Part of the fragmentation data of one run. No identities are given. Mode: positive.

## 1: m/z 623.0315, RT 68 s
Ion m/z, RelativeIntensity
623.035, 885
558.015, 273
541.006, 281
540.009, 1000
477.977, 265
415.976, 392
351.962, 302

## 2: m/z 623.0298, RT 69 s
Ion m/z, RelativeIntensity
623.036, 1000
558.016, 500
540.010, 938
477.989, 285
475.994, 413

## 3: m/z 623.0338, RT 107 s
Ion m/z, RelativeIntensity
623.029, 400
558.020, 475
541.000, 222
540.009, 1000
393.962, 161
269.939, 164

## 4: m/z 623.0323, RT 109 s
Ion m/z, RelativeIntensity
623.036, 873
558.032, 357
541.009, 382
540.011, 1000
477.987, 776
475.994, 345
455.991, 473
351.953, 364

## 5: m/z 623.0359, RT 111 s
Ion m/z, RelativeIntensity
623.030, 989
558.026, 333
540.005, 1000
477.983, 571
475.993, 381
331.952, 386

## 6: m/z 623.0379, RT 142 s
Ion m/z, RelativeIntensity
558.018, 261
540.006, 1000
475.980, 205
455.987, 296
351.966, 189
290.932, 202

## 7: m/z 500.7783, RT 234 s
Ion m/z, RelativeIntensity
486.256, 123
355.195, 51
315.183, 148
302.170, 113
298.154, 182
272.122, 62
254.112, 106
216.139, 119
215.139, 687
201.122, 77
187.084, 74
185.092, 145
174.129, 69
173.127, 920
171.110, 53
170.057, 163
167.081, 122
160.092, 158
159.090, 1000
157.095, 94
139.083, 55
132.076, 53
130.064, 71
129.099, 328
87.093, 49
86.091, 380
84.076, 103
70.060, 433

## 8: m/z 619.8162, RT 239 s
Ion m/z, RelativeIntensity
586.319, 150
540.004, 474
477.985, 125
470.226, 128
466.233, 113
457.238, 198
412.214, 150
396.948, 130
386.207, 314
373.181, 138
358.215, 115
342.130, 115
337.146, 126
329.144, 119
315.177, 119
258.099, 174
240.136, 208
213.089, 294
201.121, 247
200.140, 308
187.068, 150
173.127, 757
133.057, 263
130.103, 154
129.099, 1000
84.076, 182
84.042, 154

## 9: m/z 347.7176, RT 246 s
Ion m/z, RelativeIntensity
344.171, 267
335.220, 79
334.184, 44
303.167, 78
302.163, 217
268.182, 84
252.154, 157
251.149, 800
242.152, 108
234.142, 61
233.137, 127
224.165, 67
224.143, 52
223.156, 724
214.155, 48
206.123, 96
179.140, 50
178.134, 305
176.112, 55
166.060, 45
157.129, 50
138.066, 100
132.099, 156
120.079, 78
110.068, 1000
101.069, 71
86.092, 479
84.037, 99

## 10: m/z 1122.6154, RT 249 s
Ion m/z, RelativeIntensity
1122.618, 248
907.507, 112
906.504, 177
889.494, 61
819.468, 71
796.460, 93
795.457, 173
706.388, 67
627.370, 192
610.336, 353
609.338, 677
592.311, 171
581.339, 90
564.328, 50
515.294, 210
514.288, 1000
497.254, 123
496.251, 283
478.241, 48
411.261, 75
396.227, 172
328.161, 219
304.149, 115
298.177, 146
283.142, 107
282.182, 87
217.115, 118
214.120, 130

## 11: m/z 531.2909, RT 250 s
Ion m/z, RelativeIntensity
460.237, 63
459.223, 80
458.254, 74
442.202, 137
360.186, 57
355.174, 54
353.168, 66
314.140, 106
298.148, 55
273.164, 81
263.139, 55
230.127, 57
227.113, 56
216.142, 155
215.139, 1000
211.116, 63
120.077, 221
115.083, 72
112.085, 85
86.092, 105
84.039, 107
70.059, 198

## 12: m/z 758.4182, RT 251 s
Ion m/z, RelativeIntensity
529.297, 68
527.319, 33
470.222, 31
442.231, 40
428.254, 32
400.259, 31
399.219, 39
375.148, 30
357.145, 33
288.157, 85
270.143, 49
270.114, 30
201.084, 87
199.107, 52
188.110, 106
187.107, 1000
187.075, 39
185.126, 39
86.092, 121
84.076, 42
72.075, 33
70.059, 127

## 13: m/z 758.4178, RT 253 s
Ion m/z, RelativeIntensity
703.350, 31
632.325, 30
589.289, 33
488.235, 31
470.225, 49
460.243, 45
357.143, 79
339.127, 33
288.154, 84
288.124, 50
244.132, 31
201.083, 59
188.105, 70
187.106, 1000
173.088, 88
155.077, 38
102.051, 49
86.093, 107
70.060, 146

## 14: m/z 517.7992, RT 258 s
Ion m/z, RelativeIntensity
499.323, 82
481.315, 72
398.240, 56
370.244, 108
341.217, 80
300.189, 79
299.206, 58
242.151, 86
231.148, 84
228.169, 152
228.135, 119
201.122, 384
201.085, 361
185.127, 127
177.101, 159
174.128, 78
173.127, 838
157.131, 68
155.080, 87
129.099, 371
121.080, 92
120.078, 1000
103.051, 85
102.050, 346
90.051, 190
86.092, 163
84.076, 352
84.039, 243

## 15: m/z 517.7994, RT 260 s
Ion m/z, RelativeIntensity
499.336, 117
489.322, 69
300.197, 65
295.202, 73
281.199, 86
277.123, 70
242.148, 157
228.171, 116
205.096, 104
201.122, 295
201.086, 568
186.129, 99
185.127, 121
183.077, 76
182.128, 71
177.101, 143
174.130, 96
173.127, 899
157.128, 73
129.099, 514
120.077, 1000
103.050, 72
102.051, 239
90.050, 165
86.091, 250
84.074, 166
84.040, 292
72.076, 79

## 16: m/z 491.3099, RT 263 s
Ion m/z, RelativeIntensity
479.341, 198
469.369, 263
468.369, 672
451.343, 123
384.282, 137
383.277, 281
382.298, 114
366.253, 179
355.281, 424
338.254, 164
284.123, 230
270.192, 131
253.166, 321
242.199, 185
226.176, 96
225.169, 713
215.136, 109
211.140, 112
203.137, 202
183.145, 108
157.105, 196
155.079, 331
127.083, 115
112.084, 186
102.052, 371
86.092, 1000
84.040, 142
70.060, 119

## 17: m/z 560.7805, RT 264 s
Ion m/z, RelativeIntensity
511.244, 81
497.241, 58
399.170, 103
398.172, 302
383.197, 79
380.145, 298
370.175, 74
352.156, 57
301.113, 119
287.138, 313
269.119, 63
252.105, 55
251.105, 353
231.171, 54
224.108, 108
223.107, 1000
215.143, 57
214.089, 63
213.083, 122
186.086, 81
185.091, 76
178.085, 101
136.074, 161
132.098, 58
86.092, 82
84.036, 68
72.075, 61

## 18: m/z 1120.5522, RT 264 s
Ion m/z, RelativeIntensity
1120.553, 157
990.443, 61
989.468, 105
890.391, 141
876.377, 46
777.307, 44
741.415, 131
630.336, 68
629.336, 314
628.330, 1000
611.303, 81
610.317, 78
590.276, 45
511.243, 48
498.239, 80
497.234, 374
493.232, 71
469.246, 74
399.169, 86
398.168, 354
381.145, 74
380.148, 331
287.136, 85
285.156, 47
270.107, 58
251.102, 186
223.111, 81
186.091, 44

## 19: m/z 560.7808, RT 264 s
Ion m/z, RelativeIntensity
399.166, 74
398.168, 208
380.148, 272
370.171, 174
293.121, 98
288.138, 76
287.137, 309
270.106, 224
269.126, 112
251.101, 621
242.146, 87
240.131, 60
224.112, 153
223.107, 1000
215.133, 63
213.085, 127
201.126, 60
190.086, 64
186.089, 69
185.090, 105
183.114, 86
136.073, 159
132.098, 217
101.066, 160
86.093, 299
84.040, 68
72.075, 83
70.058, 93

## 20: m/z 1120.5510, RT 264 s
Ion m/z, RelativeIntensity
1120.535, 163
1102.533, 40
990.472, 75
989.455, 96
890.376, 111
762.311, 37
742.420, 107
741.416, 142
630.339, 54
629.336, 177
628.329, 1000
610.312, 65
511.244, 56
498.237, 146
497.237, 252
494.241, 41
493.229, 94
480.231, 41
469.235, 51
465.236, 38
400.222, 52
400.181, 44
399.173, 67
398.170, 252
380.145, 349
287.133, 87
251.102, 98
223.108, 37

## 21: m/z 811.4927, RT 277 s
Ion m/z, RelativeIntensity
584.346, 127
583.347, 495
555.349, 279
538.323, 146
471.267, 177
470.265, 798
442.270, 322
425.237, 211
424.283, 166
358.178, 115
357.219, 151
357.176, 1000
356.219, 411
341.220, 135
329.185, 132
312.157, 105
311.175, 115
295.237, 154
267.244, 154
244.095, 416
243.133, 217
229.154, 829
228.133, 137
227.175, 512
226.082, 156
200.137, 181
199.179, 471
86.091, 231

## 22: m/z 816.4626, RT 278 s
Ion m/z, RelativeIntensity
614.333, 135
586.331, 177
569.322, 93
568.320, 139
501.241, 195
483.242, 162
473.249, 146
428.258, 192
410.239, 116
400.253, 157
370.148, 104
340.239, 115
316.226, 92
315.166, 336
300.170, 301
297.156, 286
287.173, 245
283.143, 114
273.179, 164
272.176, 1000
269.157, 194
255.151, 130
227.157, 89
203.139, 130
202.080, 100
199.180, 135
159.090, 435
86.092, 313

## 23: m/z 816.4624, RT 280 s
Ion m/z, RelativeIntensity
816.461, 169
727.411, 112
614.330, 141
596.320, 119
586.340, 155
568.326, 105
517.299, 103
501.243, 219
483.230, 162
428.250, 239
410.239, 158
400.259, 99
368.233, 123
315.167, 381
300.171, 379
297.158, 344
287.174, 313
273.179, 106
272.177, 1000
269.164, 134
255.149, 158
227.155, 106
202.081, 125
200.142, 153
187.084, 119
170.059, 118
159.089, 349
86.092, 219

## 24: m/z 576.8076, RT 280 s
Ion m/z, RelativeIntensity
564.315, 114
451.234, 63
417.241, 50
304.165, 50
288.204, 135
281.114, 63
277.118, 117
271.176, 70
249.119, 53
247.146, 103
230.076, 184
220.150, 63
219.147, 501
202.082, 47
197.093, 54
139.009, 45
121.080, 72
120.078, 1000
86.091, 119
72.078, 71

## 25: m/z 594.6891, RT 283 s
Ion m/z, RelativeIntensity
571.242, 131
553.239, 67
517.334, 81
469.318, 94
429.203, 75
404.252, 168
398.277, 141
398.241, 93
370.246, 110
370.176, 98
342.177, 86
341.215, 68
313.219, 111
299.206, 104
286.150, 67
285.192, 109
269.123, 159
229.137, 76
228.170, 68
228.133, 353
212.103, 104
186.123, 321
171.111, 85
143.114, 108
130.100, 102
129.099, 1000
86.092, 835
84.076, 194

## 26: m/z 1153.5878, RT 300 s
Ion m/z, RelativeIntensity
682.364, 44
669.368, 88
668.363, 282
654.375, 45
583.293, 59
487.240, 111
486.240, 254
474.242, 56
473.244, 307
472.242, 1000
459.249, 53
458.240, 119
407.264, 68
373.151, 110
327.173, 40
326.166, 57
262.104, 99
211.145, 49
197.126, 59
169.131, 78

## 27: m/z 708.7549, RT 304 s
Ion m/z, RelativeIntensity
656.338, 77
625.407, 104
571.248, 100
517.338, 89
426.306, 93
404.253, 95
398.276, 149
370.250, 90
342.205, 335
341.220, 148
314.215, 76
313.226, 190
299.210, 176
285.192, 123
242.188, 171
229.119, 385
228.134, 418
201.121, 204
200.141, 110
187.124, 75
186.122, 521
171.111, 129
143.115, 82
130.103, 122
129.100, 964
87.096, 121
86.091, 1000
84.077, 165

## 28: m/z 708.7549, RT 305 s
Ion m/z, RelativeIntensity
625.406, 88
571.246, 146
553.231, 96
535.217, 67
455.296, 80
439.196, 69
404.253, 146
398.272, 136
398.247, 99
370.244, 88
342.201, 257
341.214, 121
315.168, 89
314.208, 68
313.226, 224
299.211, 134
285.195, 113
285.153, 90
242.189, 115
229.119, 386
228.134, 404
228.093, 77
201.126, 110
197.171, 65
186.124, 382
129.099, 833
86.092, 1000
84.077, 162

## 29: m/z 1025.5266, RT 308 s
Ion m/z, RelativeIntensity
683.347, 50
682.359, 84
682.324, 65
654.361, 94
583.287, 175
541.298, 53
540.304, 288
487.238, 135
486.236, 526
459.242, 81
458.238, 357
374.155, 69
373.153, 361
346.188, 73
345.183, 161
344.182, 1000
316.120, 77
211.143, 220
197.124, 73
183.150, 136
169.133, 493
86.093, 92

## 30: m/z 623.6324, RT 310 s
Ion m/z, RelativeIntensity
622.030, 1000
540.007, 132
477.989, 52
393.967, 68
272.161, 77
226.160, 57
223.092, 52
101.069, 60

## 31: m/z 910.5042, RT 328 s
Ion m/z, RelativeIntensity
654.372, 33
584.287, 38
583.282, 86
488.241, 39
487.240, 151
486.234, 547
459.243, 166
458.242, 484
425.277, 171
375.160, 31
374.152, 115
373.152, 771
346.148, 34
345.156, 140
317.138, 71
316.130, 277
288.139, 64
259.108, 40
230.159, 196
229.155, 1000
211.145, 38
200.134, 32
197.127, 112
170.134, 126
169.131, 739
86.092, 199
70.060, 149

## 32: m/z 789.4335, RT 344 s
Ion m/z, RelativeIntensity
733.392, 90
650.354, 111
555.278, 167
538.272, 113
537.269, 274
487.239, 73
486.238, 162
459.241, 72
458.244, 304
454.231, 115
374.157, 80
373.151, 369
345.157, 113
343.198, 73
327.132, 62
326.172, 228
317.129, 74
316.130, 274
288.135, 91
259.107, 210
243.110, 73
230.157, 153
229.154, 1000
211.145, 106
183.147, 161
169.130, 287
86.092, 212
70.060, 179

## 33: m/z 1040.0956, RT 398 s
Ion m/z, RelativeIntensity
783.447, 84
754.451, 55
670.345, 81
557.265, 56
470.256, 67
413.238, 71
409.150, 59
398.246, 56
372.184, 54
357.179, 126
342.240, 68
299.174, 117
284.194, 64
230.160, 89
229.155, 1000
86.091, 178

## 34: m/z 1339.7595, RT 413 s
Ion m/z, RelativeIntensity
1226.201, 49
1225.199, 50
1067.606, 39
980.569, 31
899.493, 39
898.501, 60
869.548, 32
868.514, 47
785.407, 54
768.387, 31
753.454, 33
698.407, 81
641.380, 34
640.367, 112
623.338, 41
600.337, 68
585.323, 80
499.293, 42
471.269, 61
470.263, 68
456.278, 51
442.259, 51
357.177, 82
342.243, 107
243.137, 34
230.158, 130
229.154, 1000

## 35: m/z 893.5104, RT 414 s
Ion m/z, RelativeIntensity
641.366, 58
640.371, 70
615.311, 54
598.358, 54
580.338, 50
578.802, 49
527.281, 57
485.273, 58
470.258, 47
467.264, 52
398.246, 47
386.201, 75
357.176, 132
342.238, 51
315.166, 53
287.172, 57
284.197, 116
259.106, 58
244.091, 105
243.134, 123
230.157, 125
229.154, 1000
228.132, 91
202.083, 73
171.110, 131
143.115, 107
86.092, 492
70.060, 123

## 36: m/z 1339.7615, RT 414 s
Ion m/z, RelativeIntensity
1226.187, 57
1225.692, 54
1225.187, 30
1067.608, 30
898.499, 70
868.510, 50
785.418, 62
768.379, 34
714.379, 46
699.409, 31
698.410, 78
640.365, 69
600.332, 50
585.327, 94
583.338, 32
527.279, 41
499.292, 57
470.265, 101
357.179, 122
342.240, 108
243.131, 34
230.156, 124
229.154, 1000

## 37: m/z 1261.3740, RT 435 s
Ion m/z, RelativeIntensity
907.516, 41
906.509, 70
820.475, 52
753.453, 47
641.364, 57
640.363, 48
623.333, 41
611.338, 61
610.337, 169
609.334, 573
592.308, 71
581.349, 63
553.342, 40
496.297, 60
496.250, 242
495.291, 46
470.262, 108
425.225, 65
396.222, 82
357.176, 96
342.239, 53
339.169, 47
329.171, 39
328.162, 171
283.141, 69
230.156, 112
229.154, 1000
214.118, 118

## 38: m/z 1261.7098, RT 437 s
Ion m/z, RelativeIntensity
906.513, 111
868.520, 42
820.489, 51
711.429, 36
641.366, 39
640.370, 63
624.334, 38
612.375, 40
611.340, 81
610.345, 145
609.334, 597
592.305, 126
581.341, 38
510.264, 52
496.249, 193
495.289, 38
481.228, 37
425.217, 48
396.228, 61
385.168, 45
357.184, 38
342.239, 68
328.163, 136
283.140, 55
230.158, 163
229.155, 1000
214.120, 116
211.142, 41

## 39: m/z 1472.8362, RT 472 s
Ion m/z, RelativeIntensity
906.500, 49
820.475, 47
819.468, 65
771.442, 83
770.940, 87
611.336, 89
610.335, 254
609.338, 1000
593.303, 38
592.310, 163
582.341, 50
581.349, 39
497.239, 66
496.255, 275
425.216, 44
396.226, 82
341.188, 35
329.160, 57
328.159, 140
282.181, 38
215.121, 45
214.113, 75
212.098, 49

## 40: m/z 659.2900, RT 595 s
Ion m/z, RelativeIntensity
659.287, 1000
582.251, 45
381.195, 54
341.156, 56
329.156, 44
255.118, 48
237.108, 43
223.093, 50
209.084, 50
183.060, 73
181.082, 62
163.071, 74
137.054, 120
123.038, 73

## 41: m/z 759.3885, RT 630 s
Ion m/z, RelativeIntensity
443.221, 46
441.212, 42
439.230, 54
437.216, 45
403.202, 57
365.184, 51
339.180, 42
329.152, 42
325.166, 86
323.148, 65
311.145, 61
309.167, 50
267.122, 58
263.162, 45
255.121, 73
253.103, 68
251.121, 60
239.123, 48
209.075, 113
197.076, 55
184.072, 1000
137.053, 136
136.046, 67
123.039, 137
121.059, 44

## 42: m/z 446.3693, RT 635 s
Ion m/z, RelativeIntensity
446.368, 1000
389.303, 133
182.081, 123
181.082, 157
109.088, 117

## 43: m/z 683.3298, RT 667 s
Ion m/z, RelativeIntensity
645.303, 56
644.300, 270
643.293, 1000
510.191, 40
509.185, 121
453.128, 63
381.187, 36
367.172, 43
325.161, 57
323.151, 37
297.130, 30
293.132, 31
279.119, 86
267.122, 39
253.107, 30
251.125, 36
237.109, 55
235.127, 37
223.094, 38
223.052, 74
211.095, 35
209.077, 59
197.077, 48
181.083, 54
163.069, 36
137.051, 74
123.038, 149

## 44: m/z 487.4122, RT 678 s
Ion m/z, RelativeIntensity
487.414, 1000
485.398, 81
271.117, 33
255.119, 32
237.112, 41
209.081, 50
207.095, 48
193.083, 43
181.082, 103
179.104, 47
123.079, 49
123.038, 117
121.059, 60

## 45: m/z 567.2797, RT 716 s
Ion m/z, RelativeIntensity
323.151, 125
313.159, 135
311.315, 242
311.148, 100
310.312, 1000
309.134, 147
299.307, 221
297.134, 100
295.150, 103
293.136, 96
283.280, 179
282.281, 790
281.294, 120
269.136, 100
267.116, 105
237.106, 165
235.130, 106
221.115, 159
209.076, 166
207.099, 143
195.096, 109
193.084, 233
191.065, 91
165.086, 89
137.054, 167
123.113, 109
123.038, 341
121.062, 148

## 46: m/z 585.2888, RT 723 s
Ion m/z, RelativeIntensity
583.463, 245
339.141, 363
335.152, 306
329.162, 326
325.164, 363
323.151, 218
313.163, 399
283.116, 248
281.099, 240
267.121, 556
253.139, 240
249.114, 235
237.106, 311
223.093, 292
221.119, 238
211.094, 225
209.078, 422
207.096, 240
195.097, 522
193.082, 346
183.061, 387
181.084, 461
179.106, 297
137.054, 302
125.021, 216
123.038, 1000
121.057, 287
109.098, 260

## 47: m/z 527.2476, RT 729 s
Ion m/z, RelativeIntensity
525.287, 204
525.235, 142
313.159, 193
307.149, 230
297.132, 208
281.134, 438
279.118, 179
269.098, 150
267.120, 222
265.104, 183
255.119, 156
253.104, 206
251.124, 187
237.107, 319
225.077, 224
224.096, 142
223.095, 274
221.111, 138
209.078, 533
197.079, 348
195.096, 300
193.083, 300
181.081, 272
167.071, 156
137.055, 406
123.039, 1000
121.060, 263
79.052, 161

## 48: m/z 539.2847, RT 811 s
Ion m/z, RelativeIntensity
351.181, 108
323.144, 84
299.310, 96
295.152, 168
295.116, 160
293.175, 92
293.140, 144
283.282, 246
282.280, 1000
279.159, 84
279.122, 148
267.127, 94
255.127, 81
251.124, 102
249.104, 101
239.087, 83
237.108, 242
223.094, 121
221.115, 80
197.081, 84
193.082, 79
181.084, 191
179.062, 135
177.087, 148
165.051, 118
140.042, 76
137.056, 157
123.035, 267

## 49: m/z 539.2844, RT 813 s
Ion m/z, RelativeIntensity
323.147, 47
307.156, 33
299.307, 159
295.152, 36
293.141, 39
293.100, 31
283.283, 235
282.281, 1000
281.296, 127
281.139, 43
279.123, 59
267.120, 31
255.124, 44
251.126, 33
237.112, 58
235.129, 44
223.094, 38
221.114, 43
209.077, 31
207.099, 30
195.097, 60
193.083, 53
181.083, 65
179.064, 36
137.055, 50
123.038, 121
121.060, 40

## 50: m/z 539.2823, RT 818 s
Ion m/z, RelativeIntensity
309.166, 112
299.304, 181
295.154, 80
293.136, 169
283.283, 162
282.280, 1000
281.295, 86
279.120, 181
277.144, 76
267.125, 136
265.143, 94
251.125, 154
249.109, 94
237.146, 102
237.110, 180
235.130, 104
223.090, 88
221.115, 114
209.080, 114
195.099, 155
193.081, 116
181.083, 229
179.102, 100
179.065, 102
163.070, 94
137.053, 130
123.039, 469
121.058, 134

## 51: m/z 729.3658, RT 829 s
Ion m/z, RelativeIntensity
727.619, 170
687.472, 94
686.434, 512
685.437, 1000
425.213, 93
397.188, 106
387.199, 89
385.189, 103
383.207, 85
369.188, 129
329.155, 126
311.149, 127
309.166, 84
295.153, 86
279.120, 91
255.120, 209
237.106, 90
235.129, 109
225.074, 128
223.093, 172
211.094, 120
209.078, 155
197.075, 157
195.099, 225
193.084, 93
181.081, 180
137.054, 164
123.038, 238

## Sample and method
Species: Homo sapiens
Acquired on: maXis
Method: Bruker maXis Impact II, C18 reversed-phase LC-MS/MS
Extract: ethyl acetate and methanol
Material: sputum
Clinical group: cystic fibrosis
Data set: Longitudinal CF Sputum Samples
Tags: Cystic Fibrosis
Repository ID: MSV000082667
